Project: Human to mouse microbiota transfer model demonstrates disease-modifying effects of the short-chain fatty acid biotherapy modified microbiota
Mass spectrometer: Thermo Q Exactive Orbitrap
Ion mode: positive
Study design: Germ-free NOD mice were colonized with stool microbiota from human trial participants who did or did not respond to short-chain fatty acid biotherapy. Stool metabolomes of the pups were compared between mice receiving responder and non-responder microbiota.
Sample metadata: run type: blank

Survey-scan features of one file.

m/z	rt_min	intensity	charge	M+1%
183.0656	9.77	9.8e4	-	-
118.0500	9.78	9.3e4	-	-
116.1072	9.80	1.2e5	-	-
210.1970	9.81	1.6e5	-	-
546.7951	9.81	1.3e5	-	-
822.7934	9.81	1.1e5	-	-
211.1446	9.81	9.8e4	-	-
453.4100	9.83	1.5e5	-	-
168.0695	9.83	8.6e4	-	-
175.1178	9.84	3.3e5	-	-
197.1290	9.84	1.1e5	-	-
146.1595	9.84	9.5e4	-	-
111.0811	9.86	3.3e5	-	-
210.0877	9.86	9.6e4	-	-
128.1015	9.88	2.2e5	-	-
198.0960	9.88	1.6e5	-	-
124.0857	9.88	1.5e5	-	-
410.0241	9.88	1.5e5	-	-
147.9840	9.88	1.1e5	-	-
115.0867	9.88	1.0e5	-	-
260.0703	9.89	3.6e5	-	-
235.6892	9.89	2.6e5	2	46
682.5200	9.89	9.1e4	-	-
212.1349	9.91	2.0e5	-	-
340.3387	9.91	1.7e5	-	-
140.0795	9.91	1.6e5	-	-
432.0063	9.91	1.5e5	-	-
302.5655	9.91	1.2e5	-	-
240.1330	9.91	9.9e4	-	-
215.1140	9.91	9.8e4	-	-
158.0904	9.92	1.4e5	-	-
149.1176	9.92	1.3e5	-	-
192.1257	9.92	9.8e4	-	-
454.3815	9.92	8.9e4	-	-
199.2174	9.94	3.3e5	-	-
220.0779	9.94	2.8e5	-	-
100.1124	9.94	2.1e5	-	-
245.1502	9.94	9.2e4	-	-
177.1204	9.94	8.8e4	-	-
166.0506	9.95	2.9e5	-	-
326.0419	9.95	2.0e5	-	-
189.0740	9.95	1.9e5	-	-
128.1074	9.95	1.5e5	-	-
366.0347	9.95	1.3e5	-	-
679.5723	9.95	1.1e5	-	-
230.1865	9.95	1.1e5	-	-
224.0917	9.95	9.5e4	-	-
285.2417	9.95	8.9e4	-	-
226.1299	9.95	8.8e4	-	-
185.0425	9.97	3.2e5	-	-
187.1083	9.97	1.0e5	-	-
159.1130	9.97	9.1e4	-	-
138.0552	9.97	8.7e4	-	-
255.1464	9.97	8.5e4	-	-
614.8064	9.97	8.5e4	-	-
176.0930	9.98	1.7e5	-	-
413.7910	9.98	1.5e5	-	-
357.2833	9.98	1.3e5	-	-
167.0920	9.98	1.2e5	-	-
127.0867	9.98	1.1e5	-	-
306.1678	9.98	9.7e4	-	-
290.8850	9.98	9.2e4	-	-
411.1558	9.98	9.2e4	-	-
201.1030	9.98	9.2e4	-	-
197.0927	9.98	9.1e4	-	-
200.1756	9.98	8.5e4	-	-
216.1348	10.00	1.3e5	-	-
86.0601	10.00	1.3e5	-	-
101.1075	10.00	8.9e4	-	-
226.1918	10.00	8.4e4	-	-
494.2854	10.02	1.5e5	-	-
304.2485	10.02	1.1e5	-	-
758.8198	10.02	1.1e5	-	-
280.1647	10.02	8.9e4	-	-
244.1183	10.02	8.6e4	-	-
220.1336	10.03	2.1e5	-	-
198.0766	10.03	1.5e5	-	-
277.7313	10.03	1.2e5	-	-
401.2478	10.03	1.0e5	-	-
564.8369	10.03	9.5e4	-	-
244.1296	10.03	8.8e4	-	-
212.0618	10.05	2.4e5	-	-
340.1918	10.05	1.9e5	-	-
177.0903	10.05	1.7e5	-	-
453.4100	10.05	1.4e5	-	-
297.1446	10.05	1.3e5	-	-
227.1391	10.05	1.2e5	-	-
106.0864	10.05	1.1e5	-	-
414.8507	10.05	1.1e5	-	-
326.2815	10.05	9.7e4	-	-
230.1753	10.05	9.6e4	-	-
182.0817	10.05	9.3e4	-	-
212.0510	10.06	8.3e4	-	-
215.1039	10.08	8.8e4	-	-
221.1202	10.09	4.0e5	-	-
340.3258	10.09	1.4e5	-	-
360.1820	10.11	1.3e5	-	-
348.7740	10.13	2.0e5	-	-
137.0461	10.13	1.2e5	-	-
155.1069	10.13	8.6e4	-	-
384.2212	10.13	8.4e4	-	-
135.0606	10.14	1.2e5	-	-
130.9581	10.14	1.1e5	-	-
212.0141	10.14	9.5e4	-	-
187.1269	10.14	8.4e4	-	-
146.0510	10.16	3.9e5	-	-
250.1896	10.16	1.0e5	-	-
212.0575	10.17	2.2e5	-	-
203.1072	10.17	1.3e5	-	-
344.2277	10.17	8.8e4	-	-
601.8469	10.19	1.5e5	-	-
227.1991	10.19	1.0e5	-	-
136.9501	10.19	8.8e4	-	-
166.9753	10.21	1.3e5	-	-
592.8308	10.21	1.0e5	-	-
968.7758	10.21	1.0e5	-	-
280.1639	10.21	8.8e4	-	-
204.0877	10.22	1.8e5	-	-
452.3573	10.22	1.4e5	-	-
822.7917	10.22	1.1e5	-	-
766.8043	10.22	9.9e4	-	-
480.8526	10.22	8.9e4	-	-
183.1021	10.22	8.7e4	-	-
148.0396	10.24	1.4e5	-	-
205.1018	10.24	1.3e5	-	-
115.0868	10.24	1.2e5	-	-
192.1247	10.24	1.0e5	-	-
101.1074	10.24	8.5e4	-	-
862.8104	10.25	9.2e4	-	-
265.2392	10.27	1.2e5	-	-
224.0916	10.27	1.2e5	-	-
215.1757	10.27	8.5e4	-	-
172.1166	10.28	3.4e5	-	-
636.7865	10.28	1.1e5	-	-
103.1231	10.28	1.0e5	-	-
262.1440	10.28	1.0e5	-	-
171.1205	10.28	1.0e5	-	-
199.1699	10.28	1.0e5	-	-
747.8300	10.28	9.4e4	-	-
453.2780	10.30	1.3e5	-	-
199.1195	10.30	1.2e5	-	-
320.1716	10.30	1.1e5	-	-
195.0658	10.30	1.1e5	-	-
643.8385	10.30	8.7e4	-	-
663.8481	10.32	1.3e5	-	-
206.1028	10.32	8.8e4	-	-
252.1093	10.32	8.5e4	-	-
238.1440	10.33	1.2e5	-	-
674.8399	10.35	1.3e5	-	-
498.3423	10.35	1.2e5	-	-
173.1288	10.35	1.1e5	-	-
508.8469	10.36	1.6e5	-	-
266.1242	10.36	1.3e5	-	-
185.1289	10.36	1.2e5	-	-
264.1461	10.36	1.2e5	-	-
200.1760	10.36	8.5e4	-	-
340.3028	10.38	2.6e5	-	-
144.1022	10.38	1.7e5	-	-
178.1002	10.38	1.5e5	-	-
179.0975	10.38	1.4e5	-	-
182.0814	10.38	9.9e4	-	-
249.1581	10.38	9.5e4	-	-
315.1339	10.38	9.1e4	-	-
116.1435	10.39	1.9e5	-	-
213.1785	10.39	1.7e5	-	-
168.0693	10.39	1.1e5	-	-
128.1072	10.39	8.6e4	-	-
223.1168	10.39	8.5e4	-	-
122.0975	10.41	1.4e5	-	-
365.2070	10.41	1.4e5	-	-
198.1239	10.41	1.0e5	-	-
163.1331	10.41	1.0e5	-	-
224.1758	10.42	1.3e5	-	-
170.1404	10.42	1.2e5	-	-
144.0798	10.42	1.1e5	-	-
679.5727	10.42	1.0e5	-	-
120.0657	10.42	1.0e5	-	-
265.1774	10.42	9.4e4	-	-
211.1082	10.42	8.7e4	-	-
252.1593	10.42	8.5e4	-	-
187.1446	10.44	1.2e5	-	-
187.1271	10.44	8.9e4	-	-
212.0744	10.46	4.1e5	-	-
212.1760	10.46	1.6e5	-	-
139.1635	10.46	9.4e4	-	-
106.0864	10.46	9.0e4	-	-
86.0966	10.46	8.6e4	-	-
183.0836	10.47	1.1e5	-	-
395.0117	10.49	2.0e5	-	-
822.7923	10.49	1.2e5	-	-
679.4514	10.49	1.1e5	-	-
141.0661	10.49	9.8e4	-	-
210.0877	10.49	8.6e4	-	-
139.1032	10.50	2.4e5	-	-
184.0609	10.50	1.5e5	-	-
435.0042	10.50	1.3e5	-	-
602.9949	10.50	1.3e5	-	-
140.0707	10.50	1.0e5	-	-
230.1868	10.50	9.4e4	-	-
223.0760	10.52	4.4e5	-	-
